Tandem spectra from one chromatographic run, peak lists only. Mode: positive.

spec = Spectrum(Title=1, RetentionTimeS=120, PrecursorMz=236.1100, mass_to_charge=[117.0546,159.0652,218.1176], height=[44,999,83])

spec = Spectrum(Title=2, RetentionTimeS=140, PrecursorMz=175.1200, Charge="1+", mass_to_charge=[88.0217,113.0962,130.0322], height=[103,999,95])

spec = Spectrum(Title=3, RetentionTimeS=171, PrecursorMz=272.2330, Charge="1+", mass_to_charge=[100.1121,209.1650,227.1756], height=[553,280,999])

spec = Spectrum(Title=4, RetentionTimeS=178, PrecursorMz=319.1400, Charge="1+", mass_to_charge=[133.1014,211.0858,261.1308,301.1170,301.1533,319.1355], height=[9,7,159,21,16,999])

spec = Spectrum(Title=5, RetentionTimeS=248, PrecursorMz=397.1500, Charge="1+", mass_to_charge=[199.1120,213.0917,227.1069,273.1122,287.1280,291.1289,315.1227,333.1339,343.1178,361.1296,362.1245,379.1407,380.1324,397.1458], height=[429,479,499,569,605,432,723,746,519,644,556,999,575,967])

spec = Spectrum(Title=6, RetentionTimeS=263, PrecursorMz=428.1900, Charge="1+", mass_to_charge=[184.0734,287.1277,301.1432,329.1386,347.1119,347.1493,357.1335,365.1204,375.1060,375.1445,393.1165,393.1556,411.1272,411.1745], height=[345,317,344,694,557,660,457,423,480,935,730,999,388,465])

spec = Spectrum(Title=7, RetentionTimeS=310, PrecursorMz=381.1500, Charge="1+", mass_to_charge=[187.1120,229.1220,257.1168,271.1327,285.1126,299.1275,299.1637,303.1230,317.1387,335.1501,345.1333,345.1700,363.1448,381.1550], height=[346,378,417,452,328,515,329,397,736,426,500,366,850,999])

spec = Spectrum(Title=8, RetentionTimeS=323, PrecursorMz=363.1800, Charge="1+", mass_to_charge=[75.0265,113.0597,135.0474,161.0631,257.0920,291.1947,331.1273,363.1850], height=[59,999,538,108,71,42,44,913])

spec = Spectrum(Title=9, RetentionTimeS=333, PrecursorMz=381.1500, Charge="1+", mass_to_charge=[229.1225,243.1376,257.1172,271.1328,289.1434,299.1273,303.1224,317.1384,335.1493,345.1329,345.1701,363.1443,363.1823,381.1542], height=[481,397,546,494,409,419,450,704,383,480,469,777,376,999])

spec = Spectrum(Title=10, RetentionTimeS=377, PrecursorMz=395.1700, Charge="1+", mass_to_charge=[109.0647,123.0804,229.1226,243.1376,271.1329,285.1479,299.1273,313.1429,317.1385,331.1534,359.1468,377.1578,378.1590,395.1665], height=[345,330,350,365,450,394,428,327,519,608,385,635,349,999])

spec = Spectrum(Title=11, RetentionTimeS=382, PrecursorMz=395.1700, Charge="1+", mass_to_charge=[229.1217,243.1384,245.0931,299.1272,305.1118,313.1429,317.1385,331.1536,349.1645,359.1491,363.1454,377.1562,378.1574,395.1662], height=[332,351,728,347,391,379,380,501,408,340,367,579,359,999])

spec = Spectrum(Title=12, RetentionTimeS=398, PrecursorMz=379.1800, mass_to_charge=[81.0701,157.1010,171.1167,173.0964,241.1223,255.1371,269.1537,283.1330,301.1437,315.1588,333.1693,343.1541,361.1652,379.1744], height=[174,170,168,169,152,168,174,171,200,281,228,210,357,999])

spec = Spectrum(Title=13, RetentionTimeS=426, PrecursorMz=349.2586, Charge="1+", mass_to_charge=[81.0700,93.0698,119.0856,121.1011,135.0803,243.1383,257.1534,271.1331,285.1490,295.2259,303.1591,317.1481,331.1535,331.1909], height=[465,480,471,421,596,461,443,490,597,542,597,999,775,688])

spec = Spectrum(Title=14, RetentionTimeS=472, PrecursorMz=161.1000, mass_to_charge=[119.0855,133.0648,161.0961], height=[102,999,991])

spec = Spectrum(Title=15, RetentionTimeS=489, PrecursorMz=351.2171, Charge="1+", mass_to_charge=[81.0701,95.0855,121.1011,135.1170,137.0599,145.1013,157.1012,159.1168,175.1118,277.1800,287.2005,315.1956,333.2062,351.2144], height=[339,473,279,280,999,327,288,315,278,445,448,464,336,719])

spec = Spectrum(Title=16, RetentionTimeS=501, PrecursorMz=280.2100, mass_to_charge=[201.0462,202.0497,219.0572,220.0606], height=[42,82,489,999])

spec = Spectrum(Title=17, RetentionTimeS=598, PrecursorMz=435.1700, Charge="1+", mass_to_charge=[81.0700,93.0699,95.0855,107.0855,119.0857,171.0650,221.1153,291.1953,293.1722,345.2047,363.2146,399.1907,435.1682], height=[43,40,41,39,37,49,45,36,128,92,821,881,999])

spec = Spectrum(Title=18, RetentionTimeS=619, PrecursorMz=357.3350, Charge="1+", mass_to_charge=[95.0871,107.0872,119.0874,133.1030,203.1796,321.2037,357.3338], height=[11,19,9,10,18,186,999])

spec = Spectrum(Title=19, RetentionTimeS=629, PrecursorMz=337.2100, mass_to_charge=[98.9842,139.0155,197.0574], height=[194,999,354])

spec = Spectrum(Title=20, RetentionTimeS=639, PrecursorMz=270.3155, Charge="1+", mass_to_charge=[172.1121,212.1435,214.1591,270.3153], height=[70,105,999,531])

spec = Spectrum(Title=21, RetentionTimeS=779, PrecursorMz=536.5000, mass_to_charge=[93.0700,94.0652,250.2530,262.2529,280.2636,518.4937], height=[42,188,44,999,115,71])

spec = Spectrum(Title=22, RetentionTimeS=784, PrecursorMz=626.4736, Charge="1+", mass_to_charge=[82.9450,90.9766,158.9642,218.9200,226.9516,354.8954,558.4860], height=[80,124,112,181,214,55,999])

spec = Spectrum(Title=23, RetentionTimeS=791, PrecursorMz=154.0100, mass_to_charge=[84.9598,89.0021,89.9509,90.0008,99.0062,101.0114,112.9668,112.9788,113.0168,113.9638,119.9573,130.9775,130.9889,131.9743], height=[450,232,145,477,243,405,999,131,159,128,124,507,185,128])

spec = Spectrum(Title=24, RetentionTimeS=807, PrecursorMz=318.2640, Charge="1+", mass_to_charge=[84.9598,113.0599,129.0198,142.9651,208.8839,233.1815,240.7434,248.8778,266.9312,283.1195,284.9414,294.8842], height=[70,999,47,51,68,51,52,59,171,62,70,104])

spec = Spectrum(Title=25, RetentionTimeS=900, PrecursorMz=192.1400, mass_to_charge=[100.0757,119.0492,146.0601,174.9526,192.1383], height=[62,999,43,209,778])

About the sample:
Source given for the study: environmental samples
MS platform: Q Exactive
Preparation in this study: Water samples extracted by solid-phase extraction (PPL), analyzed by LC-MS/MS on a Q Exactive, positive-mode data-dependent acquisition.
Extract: solid-phase extraction (PPL)
Material: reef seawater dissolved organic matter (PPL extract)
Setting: coral reef, Moorea
Title: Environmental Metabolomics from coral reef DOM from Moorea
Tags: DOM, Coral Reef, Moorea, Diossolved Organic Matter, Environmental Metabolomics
